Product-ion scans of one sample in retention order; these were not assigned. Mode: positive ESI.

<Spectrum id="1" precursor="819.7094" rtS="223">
<MZ>169.098 226.118 227.102 268.166 313.187 367.235 480.316 679.414 763.411 792.496</MZ>
<y>41 100 58 68 35 61 41 34 43 35</y>
</Spectrum>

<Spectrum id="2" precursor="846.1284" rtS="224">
<MZ>183.148 205.120 211.145 252.109 280.166 426.233 448.228 532.779 691.352 804.439</MZ>
<y>74 69 63 82 100 64 77 81 68 66</y>
</Spectrum>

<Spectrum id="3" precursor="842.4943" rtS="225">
<MZ>199.181 226.084 227.175 228.135 243.111 371.190 372.152 616.328 711.401 842.497</MZ>
<y>40 27 60 27 34 32 29 28 32 100</y>
</Spectrum>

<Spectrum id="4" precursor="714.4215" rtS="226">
<MZ>101.072 183.149 199.181 211.143 227.174 263.141 355.234 360.195 361.197 470.242</MZ>
<y>12 30 21 37 26 21 19 100 13 17</y>
</Spectrum>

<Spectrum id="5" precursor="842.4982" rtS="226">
<MZ>199.178 227.176 243.108 371.192 372.150 468.203 485.235 582.359 711.400 842.500</MZ>
<y>49 48 71 34 52 34 40 50 37 100</y>
</Spectrum>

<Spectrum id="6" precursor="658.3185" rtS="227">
<MZ>120.079 162.092 169.132 226.119 227.103 244.166 339.202 535.271 582.357 583.364</MZ>
<y>37 74 25 100 25 69 54 27 48 25</y>
</Spectrum>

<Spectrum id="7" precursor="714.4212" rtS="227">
<MZ>101.070 183.148 199.181 209.093 211.144 226.121 263.142 355.237 360.193 714.413</MZ>
<y>13 49 28 14 67 13 21 16 100 14</y>
</Spectrum>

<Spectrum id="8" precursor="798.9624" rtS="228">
<MZ>195.112 226.116 227.117 323.171 324.171 341.183 438.234 439.237 511.284 535.320</MZ>
<y>13 30 10 49 11 21 100 24 9 14</y>
</Spectrum>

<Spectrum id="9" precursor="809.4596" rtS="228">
<MZ>171.116 195.110 198.120 226.119 226.153 372.187 373.188 438.229 622.865 809.449</MZ>
<y>13 15 13 68 13 100 18 24 29 29</y>
</Spectrum>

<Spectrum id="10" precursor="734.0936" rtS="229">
<MZ>183.150 185.164 200.104 201.086 213.160 218.113 226.118 354.177 453.247 552.314</MZ>
<y>68 82 79 66 69 53 95 100 94 65</y>
</Spectrum>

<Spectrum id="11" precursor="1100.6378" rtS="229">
<MZ>310.213 354.178 414.235 453.246 552.314 888.993 889.490 994.060 994.559 1100.634</MZ>
<y>63 31 86 37 37 40 38 32 39 100</y>
</Spectrum>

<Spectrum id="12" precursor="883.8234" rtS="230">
<MZ>169.133 183.149 205.119 211.144 252.110 280.165 448.231 572.327 729.405 862.479</MZ>
<y>93 91 80 77 77 97 78 89 100 94</y>
</Spectrum>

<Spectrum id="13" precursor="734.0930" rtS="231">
<MZ>183.149 185.164 200.103 201.088 213.159 218.114 226.119 354.176 453.246 552.318</MZ>
<y>70 80 75 60 63 45 64 100 73 46</y>
</Spectrum>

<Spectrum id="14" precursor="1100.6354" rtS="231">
<MZ>183.148 310.212 354.176 414.237 453.246 552.312 888.991 889.494 994.563 1100.635</MZ>
<y>32 72 47 91 43 50 37 60 37 100</y>
</Spectrum>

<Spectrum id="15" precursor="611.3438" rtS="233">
<MZ>183.147 198.127 199.181 211.143 226.119 339.203 345.175 355.235 436.257 470.243</MZ>
<y>22 19 18 22 100 16 43 18 25 17</y>
</Spectrum>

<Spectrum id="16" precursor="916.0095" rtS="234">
<MZ>183.148 226.119 227.122 328.150 345.176 346.178 436.258 555.317 697.363 780.423</MZ>
<y>8 38 7 7 100 17 9 8 8 11</y>
</Spectrum>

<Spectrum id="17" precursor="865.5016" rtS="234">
<MZ>226.119 272.175 300.171 355.160 369.192 372.188 373.191 387.203 468.260 648.443</MZ>
<y>51 9 24 11 25 100 20 18 14 9</y>
</Spectrum>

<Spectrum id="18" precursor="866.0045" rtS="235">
<MZ>226.119 257.124 272.176 300.169 355.162 369.192 372.188 373.190 387.203 468.262</MZ>
<y>56 12 14 25 15 27 100 17 15 15</y>
</Spectrum>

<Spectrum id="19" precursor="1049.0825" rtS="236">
<MZ>226.119 323.171 341.182 436.258 438.234 439.238 440.239 501.251 600.316 1035.569</MZ>
<y>12 18 12 8 100 26 5 5 12 8</y>
</Spectrum>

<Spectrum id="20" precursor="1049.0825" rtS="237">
<MZ>226.120 257.125 323.173 341.180 436.252 438.234 439.237 501.250 600.315 1035.562</MZ>
<y>10 5 14 11 10 100 22 6 12 6</y>
</Spectrum>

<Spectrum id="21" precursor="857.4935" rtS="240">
<MZ>226.118 300.170 354.176 369.192 387.202 606.330 606.832 660.345 661.347 759.416</MZ>
<y>66 41 43 43 28 54 32 100 30 35</y>
</Spectrum>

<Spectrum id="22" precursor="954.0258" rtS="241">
<MZ>116.069 199.179 227.176 243.110 279.135 372.154 485.233 598.318 814.463 895.997</MZ>
<y>29 58 30 36 100 38 36 39 32 46</y>
</Spectrum>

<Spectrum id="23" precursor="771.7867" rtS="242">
<MZ>183.148 185.163 203.139 211.144 213.159 226.118 310.212 354.177 453.246 552.317</MZ>
<y>70 78 75 50 58 96 55 100 94 57</y>
</Spectrum>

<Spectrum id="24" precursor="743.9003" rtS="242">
<MZ>185.092 226.120 244.128 244.167 268.129 286.139 371.227 381.214 507.223 582.359</MZ>
<y>42 36 31 33 100 75 25 35 47 39</y>
</Spectrum>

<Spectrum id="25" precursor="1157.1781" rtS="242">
<MZ>183.149 310.213 423.295 453.247 527.318 552.315 945.531 946.032 1051.102 1157.176</MZ>
<y>28 39 22 22 65 28 25 26 29 100</y>
</Spectrum>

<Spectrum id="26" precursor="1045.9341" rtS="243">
<MZ>218.113 226.119 300.170 354.177 369.192 414.234 453.245 468.260 552.313 956.066</MZ>
<y>29 33 28 46 32 100 38 32 26 26</y>
</Spectrum>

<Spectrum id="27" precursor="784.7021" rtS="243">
<MZ>169.133 198.124 199.181 211.144 226.118 227.104 340.188 410.240 677.397 776.466</MZ>
<y>35 35 36 27 100 41 27 52 41 37</y>
</Spectrum>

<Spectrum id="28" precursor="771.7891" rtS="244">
<MZ>183.148 185.165 203.139 213.159 226.119 310.212 325.187 354.177 453.246 552.314</MZ>
<y>51 43 69 45 60 56 43 100 87 66</y>
</Spectrum>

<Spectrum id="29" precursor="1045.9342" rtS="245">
<MZ>218.114 226.117 300.170 325.186 354.178 369.192 387.203 414.235 453.247 468.260</MZ>
<y>26 45 41 27 49 30 28 100 34 28</y>
</Spectrum>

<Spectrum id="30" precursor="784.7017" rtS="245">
<MZ>169.133 198.124 199.180 226.118 227.102 227.175 340.187 410.240 677.397 776.464</MZ>
<y>36 38 37 100 52 31 32 56 39 38</y>
</Spectrum>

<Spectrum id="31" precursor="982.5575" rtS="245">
<MZ>211.145 226.120 268.167 282.181 367.234 410.241 480.318 636.408 776.466 872.460</MZ>
<y>38 100 42 36 51 89 31 63 31 36</y>
</Spectrum>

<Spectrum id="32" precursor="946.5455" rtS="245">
<MZ>226.121 300.172 354.177 369.191 387.201 468.259 682.378 682.883 927.504 928.511</MZ>
<y>28 41 42 32 30 31 27 26 100 42</y>
</Spectrum>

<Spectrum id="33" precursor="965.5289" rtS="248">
<MZ>226.118 354.176 510.272 606.332 606.830 607.335 660.346 661.349 759.415 858.481</MZ>
<y>47 35 35 99 74 29 100 31 35 30</y>
</Spectrum>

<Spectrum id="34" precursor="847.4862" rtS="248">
<MZ>169.132 198.123 199.182 211.146 226.119 227.103 227.172 410.239 677.394 776.465</MZ>
<y>56 42 93 40 100 34 52 62 42 50</y>
</Spectrum>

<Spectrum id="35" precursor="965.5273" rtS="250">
<MZ>204.087 226.120 354.178 552.314 606.328 606.830 607.330 660.348 759.416 873.557</MZ>
<y>30 73 29 27 92 84 37 100 34 27</y>
</Spectrum>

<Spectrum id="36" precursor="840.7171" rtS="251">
<MZ>183.149 199.180 205.118 211.143 227.175 252.109 280.166 448.231 598.320 729.404</MZ>
<y>76 100 92 60 68 60 91 66 62 71</y>
</Spectrum>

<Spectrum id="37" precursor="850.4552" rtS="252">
<MZ>169.133 183.148 199.181 211.144 226.120 227.173 243.111 282.180 372.151 438.249</MZ>
<y>26 36 100 29 46 46 34 20 22 20</y>
</Spectrum>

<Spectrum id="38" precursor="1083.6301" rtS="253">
<MZ>226.119 300.172 325.188 354.176 369.193 387.203 453.245 468.260 527.318 552.313</MZ>
<y>36 45 30 62 41 29 42 37 100 31</y>
</Spectrum>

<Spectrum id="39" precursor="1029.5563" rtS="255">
<MZ>136.076 205.119 230.115 280.166 298.177 415.253 426.235 572.331 729.404 862.476</MZ>
<y>57 59 48 88 59 52 68 100 61 61</y>
</Spectrum>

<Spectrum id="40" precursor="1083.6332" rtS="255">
<MZ>226.121 282.182 354.182 387.204 410.241 453.244 468.259 527.320 552.319 636.410</MZ>
<y>63 37 34 38 62 50 37 100 38 62</y>
</Spectrum>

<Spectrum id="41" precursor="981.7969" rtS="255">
<MZ>169.134 211.144 226.118 268.166 410.243 564.808 565.308 663.876 664.376 678.420</MZ>
<y>44 49 100 72 81 61 51 67 45 61</y>
</Spectrum>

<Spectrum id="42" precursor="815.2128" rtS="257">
<MZ>198.124 211.146 226.120 226.154 227.103 227.174 323.170 355.161 372.187 410.241</MZ>
<y>19 26 100 22 22 19 16 16 50 19</y>
</Spectrum>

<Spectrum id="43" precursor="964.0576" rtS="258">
<MZ>185.129 200.103 218.112 226.118 243.147 323.172 354.176 414.233 453.246 613.335</MZ>
<y>34 39 57 79 27 33 100 75 43 29</y>
</Spectrum>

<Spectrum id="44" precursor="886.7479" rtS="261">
<MZ>183.149 185.128 205.119 211.144 280.166 298.212 365.202 448.230 729.401 862.481</MZ>
<y>57 100 66 62 73 85 42 50 51 46</y>
</Spectrum>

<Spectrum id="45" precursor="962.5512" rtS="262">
<MZ>226.118 228.136 243.144 276.123 354.175 369.191 390.160 414.235 453.247 552.313</MZ>
<y>92 56 46 45 100 40 47 52 48 46</y>
</Spectrum>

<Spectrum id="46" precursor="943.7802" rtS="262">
<MZ>169.133 205.120 228.134 280.167 299.172 412.254 525.337 572.327 729.405 862.481</MZ>
<y>32 42 82 35 100 30 31 29 35 33</y>
</Spectrum>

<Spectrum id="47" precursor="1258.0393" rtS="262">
<MZ>228.135 299.172 412.258 426.270 525.338 784.937 785.439 862.484 1143.660 1258.038</MZ>
<y>77 100 58 24 48 23 20 20 31 55</y>
</Spectrum>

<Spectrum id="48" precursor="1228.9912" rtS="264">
<MZ>298.174 325.212 426.234 572.327 784.940 785.444 862.477 863.480 1143.653 1144.651</MZ>
<y>48 50 77 69 63 70 76 40 100 77</y>
</Spectrum>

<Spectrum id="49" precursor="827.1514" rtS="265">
<MZ>169.132 199.180 211.144 226.117 227.174 244.164 245.130 544.787 582.362 584.303</MZ>
<y>27 35 28 100 33 72 29 53 53 37</y>
</Spectrum>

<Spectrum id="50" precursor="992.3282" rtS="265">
<MZ>185.129 226.119 243.143 323.171 325.186 354.175 453.245 527.318 889.524 890.010</MZ>
<y>38 67 20 38 28 100 36 58 20 25</y>
</Spectrum>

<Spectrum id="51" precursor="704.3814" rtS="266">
<MZ>136.076 199.181 227.176 233.129 239.101 245.127 261.122 336.155 344.195 473.240</MZ>
<y>23 34 22 70 30 46 34 100 24 39</y>
</Spectrum>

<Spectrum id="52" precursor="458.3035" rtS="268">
<MZ>183.149 211.147 223.157 234.124 251.147 252.154 261.136 364.235 365.236 376.196</MZ>
<y>32 27 16 28 100 15 19 73 19 19</y>
</Spectrum>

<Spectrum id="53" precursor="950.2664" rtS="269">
<MZ>169.135 183.148 197.126 211.143 226.118 280.163 325.212 426.232 572.330 729.403</MZ>
<y>80 64 76 78 100 79 64 84 72 68</y>
</Spectrum>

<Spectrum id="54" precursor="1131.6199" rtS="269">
<MZ>169.098 226.118 268.165 282.184 367.234 410.239 453.248 480.314 566.330 839.430</MZ>
<y>40 66 53 33 70 100 36 34 32 35</y>
</Spectrum>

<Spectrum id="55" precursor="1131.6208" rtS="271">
<MZ>169.096 226.120 268.165 340.161 367.233 410.241 414.231 453.245 566.331 952.516</MZ>
<y>43 100 85 38 62 70 48 39 51 40</y>
</Spectrum>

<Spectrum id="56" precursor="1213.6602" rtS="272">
<MZ>169.096 211.145 226.119 268.165 340.165 367.235 410.240 480.320 566.327 839.425</MZ>
<y>38 49 66 95 37 67 100 43 67 37</y>
</Spectrum>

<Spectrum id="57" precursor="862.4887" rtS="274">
<MZ>116.071 136.075 169.133 279.134 325.187 396.223 464.228 509.309 622.391 735.476</MZ>
<y>74 58 41 100 89 81 33 66 62 32</y>
</Spectrum>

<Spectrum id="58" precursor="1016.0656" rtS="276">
<MZ>169.134 197.128 205.116 325.187 396.223 509.308 572.324 572.828 622.393 862.478</MZ>
<y>84 75 52 100 89 62 45 40 48 43</y>
</Spectrum>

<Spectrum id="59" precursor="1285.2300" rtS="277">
<MZ>116.071 136.075 226.119 279.133 280.137 354.176 453.250 468.260 691.355 740.368</MZ>
<y>21 19 12 100 14 19 18 16 12 13</y>
</Spectrum>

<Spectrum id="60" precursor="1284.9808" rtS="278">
<MZ>116.070 136.075 226.120 279.133 280.136 300.175 354.178 369.188 552.315 691.346</MZ>
<y>17 20 14 100 22 19 34 22 14 21</y>
</Spectrum>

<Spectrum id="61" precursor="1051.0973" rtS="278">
<MZ>116.070 136.076 183.148 185.163 213.158 226.118 279.132 310.211 410.241 552.314</MZ>
<y>38 50 51 36 44 57 100 60 33 43</y>
</Spectrum>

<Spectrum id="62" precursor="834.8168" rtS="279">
<MZ>116.070 183.149 211.143 226.118 227.104 341.145 345.176 436.253 452.285 454.223</MZ>
<y>16 19 30 100 25 43 51 20 19 16</y>
</Spectrum>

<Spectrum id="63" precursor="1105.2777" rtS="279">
<MZ>183.149 226.118 300.171 325.185 345.173 354.178 369.189 387.202 453.241 468.258</MZ>
<y>46 100 79 40 74 61 38 40 59 51</y>
</Spectrum>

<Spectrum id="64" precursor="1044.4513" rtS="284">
<MZ>185.127 197.129 211.143 226.118 298.211 323.171 354.177 426.235 453.249 862.474</MZ>
<y>36 36 41 100 35 38 87 34 35 35</y>
</Spectrum>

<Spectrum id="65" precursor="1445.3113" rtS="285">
<MZ>226.118 436.255 511.285 572.325 600.315 601.318 773.426 830.466 1035.568 1143.655</MZ>
<y>38 36 29 28 100 31 29 24 33 26</y>
</Spectrum>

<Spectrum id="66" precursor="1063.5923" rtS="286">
<MZ>183.149 198.124 226.118 327.166 328.151 345.176 346.181 436.253 555.314 780.422</MZ>
<y>7 8 59 8 9 100 22 24 9 11</y>
</Spectrum>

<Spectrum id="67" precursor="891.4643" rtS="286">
<MZ>110.071 120.080 162.092 183.148 211.143 226.120 226.157 309.157 326.208 339.202</MZ>
<y>41 46 45 69 100 98 48 44 56 53</y>
</Spectrum>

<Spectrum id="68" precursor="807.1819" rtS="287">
<MZ>183.148 187.144 201.123 211.143 215.140 226.116 251.152 330.163 345.176 438.236</MZ>
<y>100 68 36 91 68 98 50 55 60 35</y>
</Spectrum>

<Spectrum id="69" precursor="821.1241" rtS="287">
<MZ>110.070 120.080 183.148 198.128 211.144 226.118 229.154 230.154 267.154 339.206</MZ>
<y>23 48 25 17 25 59 100 22 23 17</y>
</Spectrum>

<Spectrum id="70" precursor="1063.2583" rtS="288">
<MZ>183.147 226.119 227.119 327.165 328.149 345.177 346.180 436.253 555.312 780.417</MZ>
<y>7 42 7 11 6 100 14 22 7 7</y>
</Spectrum>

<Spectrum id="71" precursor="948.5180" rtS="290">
<MZ>183.148 211.143 226.119 268.130 286.140 371.228 381.213 399.223 507.225 948.515</MZ>
<y>63 97 91 94 100 66 79 84 54 79</y>
</Spectrum>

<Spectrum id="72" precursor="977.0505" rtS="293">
<MZ>211.143 226.117 323.171 327.166 341.181 436.254 438.234 439.237 452.287 624.372</MZ>
<y>10 40 31 9 13 20 100 20 11 13</y>
</Spectrum>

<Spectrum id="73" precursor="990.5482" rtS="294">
<MZ>183.148 198.124 199.178 211.144 226.117 227.174 268.165 345.178 367.234 438.233</MZ>
<y>29 23 20 33 100 21 21 28 20 23</y>
</Spectrum>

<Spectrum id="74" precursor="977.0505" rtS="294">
<MZ>183.148 211.144 226.119 323.170 436.254 438.234 439.236 511.288 624.369 697.368</MZ>
<y>14 15 47 31 20 100 23 13 14 14</y>
</Spectrum>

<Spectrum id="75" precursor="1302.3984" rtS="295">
<MZ>226.118 323.171 341.181 410.240 436.252 438.233 439.238 440.241 566.330 824.463</MZ>
<y>19 21 8 6 10 100 26 6 6 8</y>
</Spectrum>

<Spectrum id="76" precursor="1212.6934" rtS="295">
<MZ>211.142 226.118 244.166 436.253 469.275 511.288 687.379 687.881 688.389 1212.695</MZ>
<y>34 72 38 40 28 44 100 69 30 39</y>
</Spectrum>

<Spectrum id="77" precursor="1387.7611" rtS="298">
<MZ>226.118 227.120 345.176 346.177 436.255 555.317 556.318 780.424 781.429 1387.765</MZ>
<y>44 7 100 18 27 18 9 29 11 15</y>
</Spectrum>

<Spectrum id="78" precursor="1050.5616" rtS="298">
<MZ>110.070 183.148 198.126 211.143 226.117 268.166 339.202 345.174 438.230 1050.565</MZ>
<y>19 23 28 22 100 20 26 37 18 21</y>
</Spectrum>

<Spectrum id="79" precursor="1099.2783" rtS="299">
<MZ>211.145 226.118 227.103 268.129 286.140 371.228 381.213 399.223 507.220 1099.275</MZ>
<y>33 83 42 100 85 46 97 75 40 50</y>
</Spectrum>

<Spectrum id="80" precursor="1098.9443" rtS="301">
<MZ>183.149 211.143 226.119 268.130 286.141 371.229 381.212 399.220 436.256 507.224</MZ>
<y>41 36 100 84 84 37 59 54 41 37</y>
</Spectrum>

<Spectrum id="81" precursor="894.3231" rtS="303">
<MZ>155.118 169.132 183.150 197.128 198.125 203.121 211.143 226.119 345.177 507.223</MZ>
<y>29 25 36 24 26 47 42 100 32 35</y>
</Spectrum>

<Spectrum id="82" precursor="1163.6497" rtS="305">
<MZ>183.150 211.144 213.123 226.118 323.171 327.165 345.176 436.255 511.286 780.426</MZ>
<y>27 26 66 100 22 24 100 50 21 22</y>
</Spectrum>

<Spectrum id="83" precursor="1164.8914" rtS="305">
<MZ>183.149 211.144 213.123 226.118 323.170 327.166 345.175 436.254 598.302 624.370</MZ>
<y>32 21 65 100 26 26 78 42 21 20</y>
</Spectrum>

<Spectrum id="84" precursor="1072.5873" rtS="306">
<MZ>183.150 211.144 226.118 227.106 268.126 323.173 327.164 436.252 438.235 439.238</MZ>
<y>49 29 100 23 19 30 22 25 77 24</y>
</Spectrum>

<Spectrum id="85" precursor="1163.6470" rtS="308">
<MZ>183.148 211.142 213.124 226.119 345.175 436.255 511.282 598.297 624.370 1059.612</MZ>
<y>35 39 93 100 26 45 24 23 31 29</y>
</Spectrum>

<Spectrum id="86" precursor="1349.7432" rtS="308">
<MZ>183.148 226.118 268.130 323.173 381.213 399.219 436.255 438.233 439.238 1293.718</MZ>
<y>9 23 11 12 12 10 13 100 21 9</y>
</Spectrum>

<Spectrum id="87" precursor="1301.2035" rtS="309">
<MZ>211.141 226.118 323.172 341.184 436.254 438.234 439.235 440.242 624.367 1059.624</MZ>
<y>9 35 13 8 14 100 17 8 9 9</y>
</Spectrum>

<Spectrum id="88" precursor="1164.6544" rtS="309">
<MZ>183.150 211.144 213.123 226.117 323.172 436.253 511.285 598.306 624.371 1059.617</MZ>
<y>18 25 100 54 14 24 22 13 20 18</y>
</Spectrum>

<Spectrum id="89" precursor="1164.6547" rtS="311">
<MZ>183.149 203.122 211.144 213.124 226.118 323.172 436.256 511.283 624.368 1059.617</MZ>
<y>42 25 39 100 62 26 39 33 27 23</y>
</Spectrum>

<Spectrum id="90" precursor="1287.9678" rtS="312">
<MZ>183.149 213.123 226.119 286.138 323.169 436.253 511.288 624.378 1059.617 1060.621</MZ>
<y>22 100 68 18 21 23 19 25 22 21</y>
</Spectrum>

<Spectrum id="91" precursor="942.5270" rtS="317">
<MZ>136.075 183.150 197.128 198.122 211.143 226.118 226.154 245.131 354.178 624.368</MZ>
<y>19 53 20 44 44 100 23 21 31 20</y>
</Spectrum>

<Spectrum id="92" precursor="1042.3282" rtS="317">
<MZ>115.086 183.148 198.126 211.144 226.118 327.165 345.175 354.176 436.254 453.245</MZ>
<y>24 33 31 32 100 23 18 18 37 19</y>
</Spectrum>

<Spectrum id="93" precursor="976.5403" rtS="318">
<MZ>169.135 183.149 197.130 203.122 211.144 226.116 323.173 354.178 453.244 624.363</MZ>
<y>28 54 25 48 50 100 29 38 24 31</y>
</Spectrum>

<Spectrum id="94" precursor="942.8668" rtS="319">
<MZ>183.147 198.127 211.145 217.132 226.118 309.156 323.169 339.197 354.175 436.253</MZ>
<y>41 25 27 28 100 19 26 24 20 19</y>
</Spectrum>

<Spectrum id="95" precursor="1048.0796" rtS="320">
<MZ>183.149 211.142 226.118 227.123 327.161 345.178 354.176 436.252 470.245 697.372</MZ>
<y>90 59 100 23 33 39 27 56 23 24</y>
</Spectrum>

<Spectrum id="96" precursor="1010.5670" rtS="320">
<MZ>110.073 115.089 183.149 198.125 211.144 226.119 327.168 340.164 436.254 438.235</MZ>
<y>21 26 50 21 33 100 22 32 28 34</y>
</Spectrum>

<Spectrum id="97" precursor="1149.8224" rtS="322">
<MZ>169.130 183.150 203.120 226.119 327.166 339.199 436.257 453.242 470.246 598.300</MZ>
<y>33 34 28 100 30 35 39 30 44 40</y>
</Spectrum>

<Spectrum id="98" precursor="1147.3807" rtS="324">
<MZ>197.127 198.122 203.118 211.144 226.118 436.252 438.231 511.284 624.372 1060.629</MZ>
<y>35 46 48 42 100 57 61 34 52 36</y>
</Spectrum>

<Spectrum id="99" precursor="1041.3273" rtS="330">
<MZ>183.148 197.127 211.145 226.118 226.149 227.114 436.255 453.239 624.380 697.372</MZ>
<y>29 23 25 100 17 14 24 14 14 16</y>
</Spectrum>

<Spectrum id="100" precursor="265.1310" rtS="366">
<MZ>98.973 136.109 151.029 165.011 211.100 212.101 229.112 247.123 248.121 265.131</MZ>
<y>4 4 3 4 27 3 32 71 4 100</y>
</Spectrum>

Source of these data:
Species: Homo sapiens
Mass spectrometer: maXis
Extract: methanol-water (4:1)
Material: breast milk
Clinical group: healthy
Method: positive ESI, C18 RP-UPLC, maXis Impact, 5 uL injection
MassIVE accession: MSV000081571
